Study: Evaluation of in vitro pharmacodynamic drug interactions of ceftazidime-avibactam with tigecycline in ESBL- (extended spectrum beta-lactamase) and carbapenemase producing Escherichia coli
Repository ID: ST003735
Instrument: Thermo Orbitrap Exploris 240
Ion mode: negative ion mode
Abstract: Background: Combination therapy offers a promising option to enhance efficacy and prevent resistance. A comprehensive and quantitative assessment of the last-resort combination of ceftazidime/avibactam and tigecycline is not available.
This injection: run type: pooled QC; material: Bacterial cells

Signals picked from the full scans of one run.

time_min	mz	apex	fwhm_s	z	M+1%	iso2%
19.22	61.0182	2.1e6	13	-	-	-
19.22	141.0172	5.4e5	26	-	-	-
19.22	136.8634	2.9e5	4	-	-	-
19.25	109.0409	1.5e6	4	-	-	-
19.25	145.0522	1.1e6	2	-	-	-
19.25	120.0569	6.3e5	3	-	-	-
19.25	133.0522	5.2e5	3	-	-	-
19.25	148.0519	4.4e5	2	-	-	-
19.25	90.0099	4.0e5	3	-	-	-
19.25	117.0208	1.4e5	3	-	-	-
19.27	155.0020	9.0e5	6	-	-	-
19.27	73.0296	7.2e5	14	-	-	-
19.28	136.8635	2.9e5	6	-	-	-
19.30	91.0303	1.4e6	4	-	-	-
19.30	107.0365	1.1e6	6	-	-	-
19.30	145.0522	9.2e5	3	-	-	-
19.30	132.0570	9.1e5	6	-	-	-
19.30	130.0413	6.8e5	3	-	-	-
19.30	118.0413	5.1e5	6	-	-	-
19.30	131.0366	4.8e5	6	-	-	-
19.30	105.0460	4.7e5	6	-	-	-
19.30	121.0522	3.6e5	6	-	-	-
19.30	173.0836	3.4e5	6	1	11	-
19.30	110.0362	3.4e5	6	-	-	-
19.30	147.0679	3.1e5	6	-	-	-
19.30	150.0676	2.8e5	6	-	-	-
19.30	144.0570	2.6e5	3	-	-	-
19.30	138.0675	2.5e5	9	-	-	-
19.30	96.0569	2.3e5	6	-	-	-
19.30	134.0726	2.2e5	9	-	-	-
19.30	121.0410	1.4e5	9	-	-	-
19.30	178.0625	1.0e5	9	-	-	-
19.35	94.0049	9.9e4	5	-	-	-
19.36	155.0020	9.1e5	4	1	3	-
19.36	92.0256	8.8e5	4	-	-	-
19.36	66.0099	7.5e5	2	-	-	-
19.36	114.9365	6.7e5	6	-	-	-
19.36	90.0099	6.1e5	2	-	-	-
19.36	67.0303	5.5e5	4	-	-	-
19.36	122.0362	3.1e5	6	-	-	-
19.36	154.9428	2.8e5	3	-	-	-
19.36	69.0096	2.8e5	3	-	-	-
19.36	116.0256	2.5e5	4	-	-	-
19.36	93.0096	2.2e5	3	-	-	-
19.36	108.0205	2.2e5	3	-	-	-
19.36	194.9489	1.4e5	4	-	-	-
19.36	137.0359	1.4e5	4	-	-	-
19.36	156.9410	1.3e5	4	-	-	-
19.37	61.0182	2.1e6	9	-	-	-
19.39	136.8635	3.3e5	6	-	-	-
19.42	155.0020	8.8e5	4	-	-	-
19.43	223.0741	1.2e5	11	-	-	-
19.44	61.0182	1.9e6	3	-	-	-
19.45	105.0460	4.7e5	14	-	-	-
19.46	109.0409	1.6e6	9	-	-	-
19.46	148.0519	4.9e5	14	-	-	-
19.46	136.0519	4.1e5	15	-	-	-
19.46	147.0679	4.0e5	11	-	-	-
19.46	106.0425	3.2e5	5	-	-	-
19.46	146.0726	2.3e5	11	-	-	-
19.46	121.0410	1.3e5	12	-	-	-
19.46	162.0789	1.2e5	12	-	-	-
19.47	61.0182	2.1e6	5	-	-	-
19.50	131.0366	5.2e5	8	-	-	-
19.50	90.0099	2.9e5	3	-	-	-
19.50	107.0253	2.9e5	14	-	-	-
19.50	144.0570	2.8e5	14	-	-	-
19.50	116.0256	2.6e5	12	-	-	-
19.50	142.0413	1.0e5	7	-	-	-
19.54	136.8635	3.0e5	9	-	-	-
19.57	107.0446	9.7e5	12	-	-	-
19.57	155.0020	9.0e5	15	-	-	-
19.61	91.0303	1.7e6	14	-	-	-
19.61	107.0365	1.5e6	12	-	-	-
19.61	145.0522	1.3e6	12	-	-	-
19.61	132.0570	1.1e6	12	-	-	-
19.61	124.0518	1.1e6	12	-	-	-
19.61	92.0256	1.0e6	3	-	-	-
19.61	68.0143	9.9e5	19	-	-	-
19.61	130.0413	8.2e5	3	-	-	-
19.61	120.0569	7.5e5	14	-	-	-
19.61	133.0522	7.3e5	12	-	-	-
19.61	118.0413	7.3e5	6	-	-	-
19.61	131.0365	7.1e5	2	-	-	-
19.61	90.0099	6.1e5	3	-	-	-
19.61	66.0099	6.0e5	3	-	-	-
19.61	65.9986	6.0e5	6	-	-	-
19.61	134.0362	4.8e5	6	-	-	-
19.61	122.0362	4.6e5	11	-	-	-
19.61	150.0676	3.8e5	14	-	-	-
19.61	138.0675	3.5e5	12	-	-	-
19.61	69.0096	3.1e5	3	-	-	-
19.61	134.0726	3.0e5	14	-	-	-
19.61	104.0256	2.9e5	3	-	-	-
19.61	108.0569	2.7e5	14	-	-	-
19.61	96.0569	2.6e5	14	-	-	-
19.61	108.0205	2.6e5	3	-	-	-
19.61	99.0202	2.3e5	6	-	-	-
19.61	149.0472	2.1e5	12	-	-	-
19.61	93.0096	1.9e5	3	-	-	-
19.61	137.0359	1.6e5	3	-	-	-
19.61	84.0286	1.6e5	6	-	-	-
19.61	117.0208	1.5e5	3	-	-	-
19.61	89.0147	1.2e5	3	-	-	-
19.61	75.0089	1.1e5	9	-	-	-
19.61	64.0068	1.1e5	9	-	-	-
19.61	155.0366	1.1e5	14	-	-	-
19.61	115.0515	1.1e5	7	-	-	-
19.61	134.0600	1.0e5	10	-	-	-
19.65	194.9489	1.1e5	3	-	-	-
19.66	114.9365	7.0e5	3	-	-	-
19.66	66.0099	5.5e5	3	-	-	-
19.66	116.9347	3.1e5	3	-	-	-
19.66	154.9428	2.5e5	3	-	-	-
19.66	117.0209	1.1e5	6	-	-	-
19.66	156.9410	1.1e5	3	-	-	-
19.67	119.0172	3.6e5	32	-	-	-
19.68	61.9884	2.2e6	4	-	-	-
19.70	73.0296	8.6e5	21	-	-	-
19.73	90.0099	2.1e5	5	-	-	-
19.80	107.0365	1.5e6	7	-	-	-
19.80	145.0523	1.4e6	2	-	-	-
19.80	131.0366	7.7e5	2	-	-	-
19.80	66.0099	4.6e5	8	-	-	-
19.80	116.0256	3.3e5	2	-	-	-
19.80	89.0147	1.1e5	6	-	-	-
19.81	141.0172	5.1e5	17	-	-	-
19.84	61.0182	2.0e6	3	-	-	-
19.84	90.0099	4.2e5	7	-	-	-
19.85	255.1004	9.9e4	19	-	-	-
19.89	73.0296	9.0e5	14	-	-	-
19.89	136.8634	3.6e5	7	-	-	-
19.91	155.0020	8.6e5	17	-	-	-
